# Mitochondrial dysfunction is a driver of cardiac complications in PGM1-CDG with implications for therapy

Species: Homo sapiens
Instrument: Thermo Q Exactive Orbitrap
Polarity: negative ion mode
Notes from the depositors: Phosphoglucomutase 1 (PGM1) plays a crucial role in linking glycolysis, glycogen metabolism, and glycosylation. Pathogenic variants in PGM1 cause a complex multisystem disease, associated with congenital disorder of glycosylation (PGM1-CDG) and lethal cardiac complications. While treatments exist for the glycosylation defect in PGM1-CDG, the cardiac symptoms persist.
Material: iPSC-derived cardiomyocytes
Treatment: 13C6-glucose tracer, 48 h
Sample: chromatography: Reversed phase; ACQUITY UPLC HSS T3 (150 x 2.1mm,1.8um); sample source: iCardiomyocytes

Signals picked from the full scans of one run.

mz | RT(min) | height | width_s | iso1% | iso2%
224.166 | 26.11 | 7.2e7 | 14 | 14 | 1
385.270 | 26.11 | 3.2e7 | 11 | 21 | 2
141.017 | 26.13 | 2.3e7 | 6 | - | -
87.045 | 26.13 | 2.0e7 | 7 | - | -
141.017 | 26.23 | 2.3e7 | 14 | - | -
198.186 | 26.29 | 3.5e7 | 12 | 14 | -
293.176 | 26.34 | 1.8e7 | 12 | 19 | -
343.259 | 26.43 | 2.1e7 | 16 | 19 | 2
87.045 | 26.44 | 2.0e7 | 12 | - | -
115.921 | 26.45 | 3.3e7 | 2 | - | -
141.017 | 26.46 | 2.2e7 | 3 | - | -
130.944 | 26.48 | 1.8e7 | 3 | - | -
115.921 | 26.49 | 3.4e7 | 3 | - | -
130.944 | 26.53 | 1.8e7 | 3 | - | -
399.323 | 26.54 | 2.1e7 | 16 | 24 | 3
115.921 | 26.58 | 3.8e7 | 7 | - | -
353.244 | 26.64 | 2.1e7 | 10 | 21 | 2
348.265 | 26.66 | 4.3e7 | 13 | 21 | 2
115.921 | 26.66 | 3.2e7 | 10 | - | -
87.045 | 26.66 | 2.0e7 | 12 | - | -
280.192 | 26.70 | 4.2e7 | 18 | 17 | -
341.244 | 26.79 | 2.5e7 | 14 | 20 | 1
141.017 | 26.81 | 2.3e7 | 29 | - | -
87.045 | 26.81 | 2.0e7 | 8 | - | -
130.944 | 26.81 | 1.9e7 | 21 | - | -
115.921 | 26.86 | 3.6e7 | 14 | - | -
265.228 | 26.90 | 4.0e7 | 14 | 18 | 1
130.944 | 26.91 | 1.8e7 | 2 | - | -
87.045 | 26.94 | 1.9e7 | 2 | - | -
115.921 | 26.98 | 3.4e7 | 3 | - | -
268.192 | 27.01 | 1.7e7 | 17 | 16 | -
367.260 | 27.02 | 2.4e8 | 11 | 22 | 2
87.045 | 27.06 | 2.2e7 | 2 | - | -
87.045 | 27.08 | 2.2e7 | 23 | - | -
157.124 | 27.09 | 1.8e7 | 12 | 9 | -
115.921 | 27.11 | 3.1e7 | 13 | - | -
326.306 | 27.22 | 1.0e8 | 11 | 22 | 2
115.921 | 27.25 | 2.9e7 | 4 | - | -
115.921 | 27.29 | 3.4e7 | 5 | - | -
399.323 | 27.30 | 3.5e7 | 16 | 23 | 3
